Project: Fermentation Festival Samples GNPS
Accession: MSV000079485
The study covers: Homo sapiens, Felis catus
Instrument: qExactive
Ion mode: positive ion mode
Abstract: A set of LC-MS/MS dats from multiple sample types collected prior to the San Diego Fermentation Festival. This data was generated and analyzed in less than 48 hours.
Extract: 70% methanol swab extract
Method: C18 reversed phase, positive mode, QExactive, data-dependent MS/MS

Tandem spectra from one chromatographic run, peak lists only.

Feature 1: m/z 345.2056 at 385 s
107.0858 [10]
137.1322 [7]
149.1324 [20]
173.1321 [17]
191.0696 [11]
191.1420 [9]
201.1271 [46]
205.0855 [12]
209.0806 [24]
215.1425 [6]
219.1017 [8]
219.1373 [11]
225.1269 [10]
237.1477 [12]
243.1377 [65]
257.1162 [8]
259.1327 [7]
261.1481 [66]
267.1377 [10]
271.1324 [25]
275.1269 [12]
277.1428 [10]
285.1486 [19]
289.1427 [31]
299.1999 [12]
309.1843 [29]
327.1949 [100]
345.2052 [47]

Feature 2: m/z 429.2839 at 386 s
105.0702 [2]
107.0856 [5]
109.1016 [4]
111.1170 [2]
125.0595 [3]
125.0961 [22]
127.0390 [2]
133.1012 [2]
135.0805 [5]
135.1167 [3]
145.1008 [2]
149.1325 [2]
151.0753 [25]
153.0910 [3]
157.1011 [3]
159.1166 [2]
163.1478 [2]
179.0701 [51]
197.0807 [48]
207.0649 [14]
207.1373 [3]
225.0754 [100]
253.1431 [4]
393.3520 [7]
411.3650 [6]

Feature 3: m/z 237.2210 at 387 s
107.0858 [46]
109.1014 [32]
111.0443 [2]
111.0809 [12]
111.1172 [11]
113.0961 [3]
121.1012 [59]
123.1168 [34]
125.0961 [10]
125.1328 [2]
127.1116 [4]
135.0801 [2]
135.1167 [66]
137.1322 [19]
139.0507 [2]
139.1118 [9]
149.1325 [47]
151.1478 [3]
153.1274 [3]
155.0331 [2]
163.1479 [28]
167.1429 [3]
177.1634 [10]
191.1064 [2]
191.1782 [2]
219.2105 [86]
237.2210 [100]

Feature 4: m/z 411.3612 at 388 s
107.0857 [5]
109.1014 [7]
111.1170 [4]
119.0856 [5]
121.1015 [5]
123.1169 [5]
133.0859 [10]
133.1009 [5]
135.1169 [6]
145.1008 [7]
147.1169 [6]
157.1011 [16]
159.1165 [11]
161.1322 [5]
171.1167 [6]
173.1323 [4]
175.1113 [6]
185.1326 [5]
197.1324 [5]
199.1477 [6]
211.1478 [8]
213.1636 [5]
225.1640 [5]
229.1586 [4]
239.1799 [4]
253.1949 [7]
393.3514 [41]
411.3611 [100]

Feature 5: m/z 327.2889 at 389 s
107.0860 [23]
109.1014 [100]
111.1171 [74]
113.0961 [27]
119.0858 [13]
121.1012 [26]
123.1169 [56]
127.1117 [15]
133.1010 [22]
135.1167 [28]
137.1326 [29]
147.1169 [21]
149.1327 [18]
151.1119 [15]
151.1479 [18]
161.1321 [18]
163.1482 [18]
173.1324 [20]
175.1475 [18]
177.1635 [16]
189.1633 [19]
201.1270 [43]
263.2730 [24]
273.2581 [22]
281.2826 [15]
285.1483 [12]
291.2682 [31]
309.1841 [22]

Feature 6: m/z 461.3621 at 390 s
107.0858 [24]
109.1015 [33]
111.1171 [26]
121.1017 [25]
123.1171 [24]
133.1011 [25]
135.1164 [30]
145.1012 [32]
153.0907 [84]
157.1012 [25]
159.1169 [24]
183.1164 [28]
185.1320 [40]
191.1063 [25]
197.1327 [32]
199.1478 [42]
211.1478 [36]
213.1636 [35]
225.1632 [39]
239.1790 [75]
243.1389 [29]
285.1841 [58]
379.3356 [100]
397.3493 [30]
407.3307 [34]
415.3570 [28]
425.3406 [81]
443.3540 [29]

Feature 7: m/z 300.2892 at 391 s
100.0761 [48]
107.0859 [41]
109.1015 [61]
110.1047 [6]
111.0808 [44]
111.1170 [100]
113.0963 [14]
114.0917 [46]
121.1014 [58]
123.1171 [32]
125.0960 [28]
125.1324 [24]
128.1069 [37]
135.1167 [64]
139.1117 [22]
149.1324 [40]
151.1478 [7]
153.1270 [8]
163.1478 [32]
167.1428 [7]
177.1634 [7]
191.1798 [8]
240.2680 [13]
247.2402 [35]
264.2679 [8]
265.2521 [25]
282.2788 [64]
300.2898 [44]

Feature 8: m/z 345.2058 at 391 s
107.0856 [10]
121.1012 [7]
137.1324 [10]
149.1323 [18]
173.1327 [17]
191.0701 [8]
191.1427 [9]
201.1271 [42]
205.0855 [12]
209.0806 [20]
219.1023 [8]
219.1374 [15]
225.1270 [8]
237.1481 [10]
243.1377 [77]
257.1167 [10]
259.1328 [9]
261.1481 [72]
267.1367 [11]
271.1324 [29]
275.1273 [15]
277.1427 [11]
285.1483 [13]
289.1432 [46]
299.2002 [8]
309.1842 [34]
327.1948 [100]
345.2050 [53]

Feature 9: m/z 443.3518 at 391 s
105.0698 [22]
107.0858 [24]
109.1013 [28]
121.1012 [22]
133.1012 [31]
135.1166 [24]
143.0858 [22]
145.1010 [46]
147.1166 [23]
157.1012 [34]
159.1164 [32]
161.1323 [29]
171.1164 [25]
183.1165 [37]
185.1318 [40]
191.1063 [20]
197.1321 [45]
199.1478 [58]
211.1481 [42]
213.1632 [29]
225.1631 [38]
239.1791 [100]
257.1898 [34]
285.1844 [29]
379.3348 [77]
397.3465 [28]
407.3321 [33]
425.3425 [53]

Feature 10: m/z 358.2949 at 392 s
105.0703 [9]
107.0858 [26]
109.1015 [30]
119.0857 [24]
121.1013 [21]
123.0805 [17]
123.1168 [22]
125.0961 [67]
133.1017 [18]
135.0804 [21]
135.1167 [25]
137.0961 [25]
139.1113 [11]
141.1270 [44]
149.1323 [13]
151.1113 [12]
153.0909 [17]
153.1271 [6]
155.1065 [15]
161.1319 [15]
169.1214 [6]
179.1428 [17]
193.1583 [33]
197.1538 [16]
231.2094 [10]
249.2205 [19]
259.2045 [14]
277.2159 [100]

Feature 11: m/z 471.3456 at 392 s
105.0703 [7]
107.0856 [11]
109.1015 [16]
119.0858 [12]
121.1012 [22]
123.1168 [16]
133.1011 [14]
135.1167 [20]
137.1324 [33]
147.1167 [46]
149.1326 [15]
159.1167 [11]
161.1323 [100]
163.1480 [8]
189.1633 [13]
191.1792 [81]
201.1637 [9]
203.1793 [26]
215.1425 [7]
217.1949 [11]
339.2672 [9]
351.3042 [14]
369.3141 [22]
383.3311 [13]
393.3145 [14]
411.3247 [74]
435.3248 [18]
453.3349 [16]

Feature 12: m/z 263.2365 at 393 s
105.0703 [15]
107.0859 [21]
109.1014 [54]
111.0805 [5]
113.0965 [5]
119.0857 [22]
121.1013 [29]
123.1170 [32]
133.1012 [35]
135.1168 [18]
137.0961 [6]
137.1325 [14]
141.1273 [5]
147.1167 [28]
149.1322 [19]
151.1115 [5]
151.1483 [8]
161.1324 [28]
163.1478 [16]
165.1640 [13]
175.1480 [17]
177.1635 [5]
179.1793 [11]
189.1635 [11]
217.1947 [5]
219.2104 [5]
245.2260 [92]
263.2366 [100]

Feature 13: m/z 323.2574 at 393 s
105.0703 [12]
107.0494 [6]
107.0858 [30]
109.1016 [13]
119.0857 [15]
121.1013 [29]
123.1167 [6]
125.0964 [8]
131.0853 [5]
133.1013 [18]
135.1168 [39]
137.0961 [7]
145.1012 [8]
147.1168 [12]
149.1325 [16]
151.1116 [38]
161.1325 [21]
163.1117 [6]
163.1477 [7]
165.1271 [7]
171.1163 [8]
175.1477 [6]
179.1428 [100]
185.1322 [5]
189.1273 [5]
221.1526 [6]
249.2212 [5]
277.2156 [41]

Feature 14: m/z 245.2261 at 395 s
105.0700 [11]
107.0857 [13]
109.1014 [14]
117.0711 [1]
119.0857 [19]
121.1014 [19]
123.1170 [10]
125.0959 [5]
125.9993 [2]
133.1012 [27]
135.1169 [13]
137.1326 [4]
147.1167 [21]
149.1326 [19]
161.1322 [22]
163.1481 [18]
175.1483 [20]
189.1114 [2]
189.1636 [10]
203.1798 [3]
245.2260 [100]

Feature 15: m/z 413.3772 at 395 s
105.0701 [29]
107.0858 [17]
109.0650 [11]
109.1015 [22]
111.1170 [17]
119.0856 [17]
121.1014 [18]
123.1171 [16]
131.0857 [15]
133.1012 [37]
135.1168 [22]
145.1010 [29]
147.1167 [30]
149.1325 [15]
159.1167 [63]
161.1322 [31]
173.1323 [25]
175.1481 [14]
187.1479 [19]
199.1479 [16]
201.1637 [19]
213.1635 [34]
215.1788 [13]
227.1788 [15]
241.1943 [17]
255.2103 [21]
395.3668 [100]
413.3774 [18]

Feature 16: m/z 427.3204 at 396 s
107.0858 [4]
109.1014 [8]
121.1012 [4]
123.1171 [4]
133.1013 [3]
135.1167 [4]
145.1013 [3]
147.1167 [4]
149.1325 [3]
157.1011 [4]
159.1167 [3]
161.0961 [3]
175.1114 [4]
183.1167 [3]
225.1634 [4]
231.1743 [3]
243.1743 [10]
259.2057 [3]
289.1790 [6]
311.2361 [5]
325.2523 [5]
339.2677 [15]
340.2757 [43]
353.2833 [3]
381.3146 [100]
409.3038 [15]
409.3488 [5]
427.3140 [83]

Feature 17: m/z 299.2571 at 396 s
105.0702 [18]
107.0859 [19]
109.1014 [100]
111.0807 [11]
111.1171 [35]
113.0966 [5]
119.0858 [36]
121.1012 [36]
123.0805 [17]
123.1170 [44]
133.1012 [53]
135.1165 [35]
137.0962 [27]
137.1326 [27]
139.1117 [7]
141.1273 [13]
147.1167 [49]
149.1324 [19]
151.1119 [22]
151.1481 [11]
161.1325 [32]
163.1480 [15]
165.1274 [14]
175.1482 [20]
207.2104 [16]
217.1951 [15]
245.2256 [22]
263.2368 [6]

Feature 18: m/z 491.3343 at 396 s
109.1016 [2]
113.0235 [28]
114.0271 [4]
159.0288 [4]
169.0855 [4]
170.0891 [3]
185.0089 [3]
203.0183 [4]
207.0644 [10]
211.0938 [100]
212.7702 [2]
231.0133 [8]
232.0166 [3]
259.0813 [3]
315.1443 [2]
445.1765 [2]
445.3299 [8]
450.3046 [13]
491.3315 [100]

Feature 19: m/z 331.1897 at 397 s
107.0859 [10]
137.1324 [10]
149.1321 [15]
173.1318 [14]
177.0545 [13]
191.1430 [9]
195.0654 [18]
201.1272 [55]
217.1216 [8]
219.1020 [9]
219.1368 [15]
225.1275 [10]
229.1217 [8]
237.1479 [8]
243.1008 [12]
243.1378 [53]
245.1167 [12]
253.1224 [7]
257.1168 [32]
261.1120 [8]
261.1479 [56]
267.1745 [12]
271.1327 [10]
275.1281 [23]
285.1845 [9]
295.1689 [44]
313.1793 [100]
331.1874 [48]

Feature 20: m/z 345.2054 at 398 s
107.0858 [8]
137.1325 [9]
149.1322 [19]
173.1322 [14]
191.0703 [8]
191.1431 [9]
201.1272 [48]
205.0868 [11]
209.0806 [21]
219.1026 [8]
219.1372 [13]
225.1274 [10]
237.1482 [12]
243.1377 [67]
249.1482 [8]
253.1217 [9]
257.1165 [9]
259.1318 [9]
261.1480 [67]
271.1324 [26]
275.1272 [12]
277.1427 [12]
285.1483 [16]
289.1429 [35]
299.2002 [10]
309.1841 [32]
327.1949 [100]
345.2048 [50]

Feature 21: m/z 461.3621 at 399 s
105.0701 [16]
107.0492 [9]
107.0859 [21]
109.1014 [34]
111.1171 [17]
119.0859 [19]
121.1013 [18]
123.1168 [17]
133.1010 [22]
135.1168 [32]
137.1324 [17]
145.1009 [18]
147.1167 [20]
149.1325 [17]
161.1319 [24]
163.1483 [10]
185.1320 [16]
189.0909 [26]
207.1014 [15]
243.1373 [17]
285.1842 [27]
301.2886 [30]
339.3039 [9]
343.2994 [17]
397.3464 [26]
407.3305 [18]
425.3415 [58]
443.3520 [100]

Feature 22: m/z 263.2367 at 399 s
105.0702 [14]
107.0857 [19]
109.1014 [52]
111.0808 [5]
119.0856 [24]
121.1012 [31]
123.1169 [31]
127.1117 [5]
133.1011 [39]
135.1168 [21]
137.0965 [6]
137.1323 [11]
141.1274 [4]
147.1167 [28]
149.1324 [21]
151.1109 [4]
151.1480 [7]
161.1324 [27]
163.1478 [17]
165.1636 [14]
175.1478 [19]
177.1634 [6]
179.1790 [10]
189.1640 [11]
203.1789 [6]
219.2107 [7]
245.2260 [89]
263.2365 [100]

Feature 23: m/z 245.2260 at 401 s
105.0701 [13]
107.0857 [11]
109.1015 [9]
117.0710 [1]
119.0856 [20]
121.1012 [20]
123.1170 [5]
125.0960 [1]
131.0852 [1]
133.1011 [30]
135.1168 [11]
137.1324 [3]
147.1166 [28]
149.1324 [13]
151.1481 [4]
161.1322 [34]
163.1478 [16]
175.1480 [17]
177.1637 [4]
189.1115 [1]
189.1635 [10]
203.1793 [4]
217.1949 [3]
245.2259 [100]

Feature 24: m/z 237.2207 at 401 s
107.0857 [36]
109.0659 [2]
109.1014 [43]
111.0807 [9]
111.1168 [18]
113.0965 [3]
121.1012 [61]
123.1166 [36]
125.0960 [11]
135.1169 [80]
137.1322 [27]
139.1118 [9]
149.1325 [53]
151.1481 [5]
153.1272 [4]
163.1480 [36]
167.1431 [3]
177.1638 [16]
181.1579 [3]
219.2103 [100]
237.2210 [83]

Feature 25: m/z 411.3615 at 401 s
105.0702 [24]
107.0859 [22]
109.1013 [38]
121.1012 [21]
123.1170 [31]
131.0859 [20]
133.1010 [28]
135.1167 [25]
137.1325 [20]
145.1010 [33]
147.1166 [39]
149.1325 [24]
157.1011 [54]
159.1166 [64]
161.1321 [28]
171.1166 [24]
173.1323 [33]
175.1115 [67]
185.1322 [21]
189.1274 [18]
211.1490 [20]
225.1635 [21]
239.1786 [25]
253.1945 [33]
369.3147 [38]
393.2318 [45]
393.3528 [100]
411.3654 [95]

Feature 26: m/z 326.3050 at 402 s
105.0703 [14]
107.0857 [15]
109.1014 [57]
111.0807 [5]
111.1172 [19]
119.0856 [26]
121.1012 [35]
123.1170 [31]
125.0964 [8]
133.1010 [43]
135.1166 [34]
137.0961 [11]
137.1319 [19]
147.1167 [31]
149.1325 [21]
151.1115 [11]
151.1479 [12]
161.1322 [36]
163.1479 [23]
165.1272 [9]
165.1635 [9]
175.1474 [18]
179.1790 [19]
189.1638 [13]
219.2106 [8]
221.2267 [9]
245.2260 [100]
263.2367 [46]

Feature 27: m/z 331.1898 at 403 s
107.0859 [8]
137.1329 [8]
141.0545 [9]
149.1326 [18]
173.1320 [17]
177.0543 [17]
191.1425 [10]
195.0647 [19]
201.1270 [58]
215.1071 [9]
219.1014 [8]
219.1376 [11]
225.1270 [10]
229.1218 [11]
243.1009 [11]
243.1375 [47]
245.1166 [13]
253.1221 [9]
257.1170 [51]
261.1123 [10]
261.1482 [62]
267.1742 [10]
271.1322 [14]
275.1278 [71]
285.1847 [9]
295.1691 [52]
313.1795 [100]
331.1868 [45]

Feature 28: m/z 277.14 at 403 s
135.0803 [3]
161.0596 [4]
175.0753 [5]
203.0700 [100]
221.0806 [95]
259.1326 [24]
277.1428 [43]

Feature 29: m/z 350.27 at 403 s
151.0964 [15]
193.0855 [7]
201.1271 [8]
202.1301 [21]
208.0673 [15]
214.0781 [8]
218.1248 [15]
224.0995 [7]
225.0752 [26]
226.0796 [36]
234.1213 [8]
236.1351 [13]
244.1414 [8]
246.1204 [29]
257.1160 [7]
258.1203 [39]
262.1156 [24]
262.1503 [27]
263.1266 [17]
264.1311 [31]
275.1269 [7]
276.1303 [45]
281.1366 [8]
282.1415 [18]
296.1716 [18]
314.1830 [66]
332.1930 [82]
350.2725 [100]

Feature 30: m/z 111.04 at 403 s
102.9565 [100]

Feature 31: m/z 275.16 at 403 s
163.0387 [17]
181.0493 [12]
201.0905 [2]
219.1013 [100]
275.1634 [9]

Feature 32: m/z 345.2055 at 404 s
137.1329 [3]
149.1324 [6]
163.0387 [7]
173.1322 [5]
181.0493 [3]
191.0701 [3]
191.1429 [3]
201.1272 [15]
203.0699 [6]
205.0859 [4]
207.1004 [3]
209.0805 [6]
219.1014 [100]
219.1372 [4]
221.0806 [7]
243.1377 [21]
259.1331 [3]
261.1482 [23]
267.1379 [3]
271.1326 [8]
275.1282 [4]
275.1637 [22]
277.1427 [5]
285.1480 [5]
289.1427 [12]
309.1842 [12]
327.1950 [33]
345.2052 [23]

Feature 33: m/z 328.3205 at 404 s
109.1013 [16]
111.1167 [7]
123.1172 [5]
179.8416 [4]
202.1310 [14]
204.0757 [4]
310.3097 [41]
311.2936 [100]
328.3201 [17]

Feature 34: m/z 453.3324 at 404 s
103.0756 [6]
107.0856 [3]
109.1013 [3]
121.1014 [3]
123.1163 [2]
125.0958 [3]
133.0857 [3]
133.1010 [2]
135.1175 [5]
141.1270 [2]
187.1115 [3]
215.1407 [2]
227.1783 [2]
321.2781 [7]
325.2530 [15]
339.2675 [2]
340.2755 [100]
389.3411 [52]
395.2925 [2]
399.3249 [2]
407.3308 [6]
411.3245 [3]
417.3356 [21]
435.3294 [18]
453.3357 [48]

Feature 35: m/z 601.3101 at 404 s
177.0288 [6]
179.0677 [22]
213.0281 [6]
215.0435 [3]
241.0237 [3]
259.0338 [43]
287.1011 [2]
315.0962 [100]
369.1073 [4]
371.1210 [3]
397.1005 [2]
399.1891 [2]
415.1128 [2]
425.1685 [5]
427.1859 [4]
443.1800 [14]
445.1930 [4]
453.1639 [3]
471.1749 [22]
499.2425 [59]
501.2573 [11]
527.2373 [32]
545.2479 [20]
601.3110 [63]

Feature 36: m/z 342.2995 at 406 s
107.0860 [3]
109.1015 [18]
111.1171 [7]
121.1010 [15]
123.1168 [11]
125.0598 [2]
135.1169 [10]
137.1322 [7]
149.1323 [5]
193.1950 [2]
211.2053 [32]
261.2570 [18]
271.2420 [6]
279.2328 [6]
279.2675 [41]
289.2512 [5]
307.2625 [100]
325.2739 [22]

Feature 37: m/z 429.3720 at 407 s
105.0702 [23]
107.0856 [38]
109.1015 [46]
119.0855 [23]
121.1013 [33]
123.1169 [40]
131.0853 [25]
133.1013 [33]
135.1167 [38]
137.1322 [25]
145.1010 [29]
147.1167 [40]
149.1322 [25]
157.1009 [44]
159.1166 [58]
161.1325 [23]
163.1116 [20]
171.1165 [22]
173.1324 [26]
175.1114 [44]
185.1322 [21]
189.1271 [20]
199.1478 [24]
239.1794 [21]
253.1949 [30]
271.2057 [22]
393.3508 [96]
411.3619 [100]

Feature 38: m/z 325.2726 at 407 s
107.0856 [14]
109.1014 [72]
113.0962 [5]
119.0857 [10]
121.1012 [17]
123.1169 [31]
125.0962 [7]
127.1117 [48]
131.0854 [5]
133.1009 [9]
135.1168 [28]
137.0960 [6]
137.1323 [10]
145.1006 [5]
147.1166 [9]
149.1322 [13]
153.1272 [12]
155.1427 [15]
161.1323 [5]
163.1479 [7]
169.1221 [100]
173.1326 [7]
243.2104 [8]
251.2362 [5]
261.2209 [14]
279.2315 [44]
307.2633 [6]
325.2710 [6]

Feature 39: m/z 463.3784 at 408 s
105.0703 [23]
107.0856 [77]
109.1014 [67]
111.1171 [22]
119.0859 [20]
121.1011 [55]
123.1173 [26]
131.0856 [27]
133.1014 [26]
135.1167 [51]
137.1326 [18]
145.1012 [23]
147.1165 [63]
149.1323 [52]
159.1163 [64]
161.1319 [52]
163.1476 [22]
177.1634 [19]
187.1480 [24]
189.1643 [17]
191.1067 [51]
199.1480 [23]
203.1791 [20]
245.1527 [42]
287.2000 [22]
341.3175 [19]
343.3354 [23]
427.3576 [100]

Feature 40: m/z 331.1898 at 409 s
107.0859 [7]
137.1323 [7]
149.1324 [13]
173.1319 [14]
177.0543 [7]
195.0650 [15]
201.1273 [51]
217.1215 [10]
219.1016 [7]
219.1378 [12]
225.1269 [9]
229.1214 [8]
237.1478 [8]
243.1014 [12]
243.1378 [41]
245.1170 [7]
253.1218 [14]
257.1168 [27]
261.1142 [6]
261.1479 [54]
263.1283 [8]
267.1737 [8]
271.1322 [11]
275.1263 [17]
285.1840 [7]
295.1689 [45]
313.1794 [100]
331.1864 [36]

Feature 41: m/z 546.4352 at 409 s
136.0758 [29]
137.0594 [52]
142.0860 [24]
154.0859 [100]
155.0702 [18]
172.0968 [86]
190.1074 [34]
204.0644 [5]
474.3896 [6]
510.4125 [65]
512.8701 [5]
528.4228 [37]
532.2736 [6]

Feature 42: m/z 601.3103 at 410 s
109.1015 [2]
128.1680 [3]
177.0281 [5]
179.0677 [18]
200.8079 [4]
213.0289 [3]
259.0337 [38]
315.0959 [100]
369.1049 [6]
397.1011 [5]
397.8128 [3]
423.2683 [3]
425.1679 [5]
443.1804 [13]
445.1968 [5]
471.1750 [18]
499.2428 [63]
501.2602 [10]
527.2360 [33]
545.2452 [15]
592.2703 [4]
601.3118 [65]

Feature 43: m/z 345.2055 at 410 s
107.0857 [7]
109.1015 [7]
137.1323 [13]
149.1325 [21]
173.1324 [19]
191.0696 [9]
191.1428 [9]
201.1272 [50]
205.0855 [12]
209.0805 [21]
219.1008 [9]
219.1367 [9]
225.1270 [10]
237.1483 [11]
243.1377 [67]
257.1165 [9]
259.1323 [9]
261.1481 [65]
267.1378 [8]
271.1322 [24]
275.1272 [11]
277.1433 [10]
285.1480 [17]
289.1428 [32]
299.1989 [8]
309.1844 [34]
327.1948 [100]
345.2045 [49]

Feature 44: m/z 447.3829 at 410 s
105.0700 [16]
107.0859 [19]
109.1014 [28]
111.1170 [12]
121.1013 [43]
123.1166 [16]
133.1007 [17]
135.1169 [25]
145.1015 [18]
147.1168 [18]
149.1328 [16]
157.1018 [16]
159.1163 [27]
161.1327 [15]
163.1478 [13]
173.1324 [13]
185.1323 [14]
187.1478 [14]
199.1477 [13]
211.1483 [14]
239.1790 [13]
253.1938 [19]
271.2049 [15]
295.2408 [13]
383.3675 [13]
393.3508 [100]
411.3622 [78]
429.3766 [19]

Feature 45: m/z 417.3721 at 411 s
105.0701 [10]
107.0857 [8]
109.1014 [12]
111.1171 [5]
121.1013 [7]
123.1170 [8]
133.1012 [11]
135.1166 [11]
145.1009 [7]
147.1168 [9]
149.1326 [7]
159.1165 [29]
161.1323 [12]
163.1481 [6]
173.1325 [12]
175.1483 [6]
177.1275 [6]
187.1477 [11]
199.1478 [5]
201.1639 [10]
213.1627 [9]
215.1794 [6]
227.1787 [6]
241.1952 [10]
255.2113 [8]
341.2841 [5]
381.3514 [43]
399.3620 [100]

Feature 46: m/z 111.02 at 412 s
102.9562 [100]

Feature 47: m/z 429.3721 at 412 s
105.0703 [17]
107.0857 [31]
109.1014 [39]
111.1169 [16]
119.0856 [13]
121.1011 [17]
123.1167 [16]
133.1008 [19]
135.1170 [21]
145.1011 [21]
147.1167 [22]
149.1327 [20]
157.1008 [22]
159.1165 [35]
161.1320 [14]
171.1163 [17]
173.1318 [16]
175.1114 [25]
185.1322 [14]
211.1481 [14]
253.1948 [26]
257.1898 [15]
271.2043 [19]
281.2261 [14]
295.2419 [22]
393.3508 [98]
411.3621 [100]
429.3750 [44]

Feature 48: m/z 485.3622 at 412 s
107.0857 [8]
109.1013 [39]
121.1014 [14]
123.1168 [41]
133.1009 [11]
135.1169 [14]
137.1323 [100]
147.1166 [9]
149.1326 [17]
159.1166 [10]
161.1322 [14]
163.1483 [9]
171.1163 [9]
173.1320 [16]
179.1792 [15]
191.1791 [17]
199.1475 [8]
201.1633 [19]
203.1789 [8]
207.1381 [10]
233.1547 [8]
245.1527 [17]
247.1684 [17]
287.1998 [9]
351.3039 [15]
379.3343 [12]
425.3407 [47]
485.3608 [47]

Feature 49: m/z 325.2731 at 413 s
105.0703 [8]
107.0857 [54]
109.1014 [40]
121.1012 [100]
123.1169 [21]
135.1167 [86]
137.1322 [21]
141.1275 [11]
145.1010 [9]
147.1167 [13]
149.0960 [12]
149.1324 [50]
151.1479 [23]
153.0908 [9]
153.1272 [35]
159.1165 [11]
161.1320 [9]
163.1118 [9]
163.1478 [15]
167.1430 [36]
173.1323 [9]
177.1635 [9]
183.1378 [17]
233.2260 [88]
243.2102 [29]
251.2374 [10]
261.2207 [30]
279.2306 [20]

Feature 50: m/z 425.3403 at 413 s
105.0701 [17]
107.0858 [23]
109.1013 [32]
119.0855 [20]
121.1013 [32]
123.1168 [18]
133.1009 [37]
135.1167 [29]
137.1326 [15]
145.1011 [11]
147.1166 [46]
149.1324 [18]
159.1167 [26]
161.1322 [100]
163.1479 [13]
175.1480 [19]
177.1639 [10]
187.1479 [10]
189.1635 [34]
191.1791 [53]
199.1476 [11]
203.1786 [23]
205.1944 [9]
207.1372 [10]
217.1584 [16]
217.1943 [21]
235.1687 [12]
425.3416 [39]

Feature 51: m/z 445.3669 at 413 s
105.0702 [21]
107.0857 [29]
109.1013 [45]
121.1014 [26]
123.1171 [20]
131.0853 [26]
133.1012 [31]
135.1170 [38]
145.1006 [34]
147.1167 [29]
149.1325 [20]
159.1169 [29]
161.1326 [23]
163.1479 [25]
165.0904 [21]
173.0953 [24]
177.1639 [22]
185.1324 [19]
191.1066 [26]
269.1896 [23]
275.2728 [24]
287.2005 [20]
367.3358 [29]
381.3511 [37]
385.3459 [38]
409.3463 [61]
427.3566 [100]
445.3728 [75]
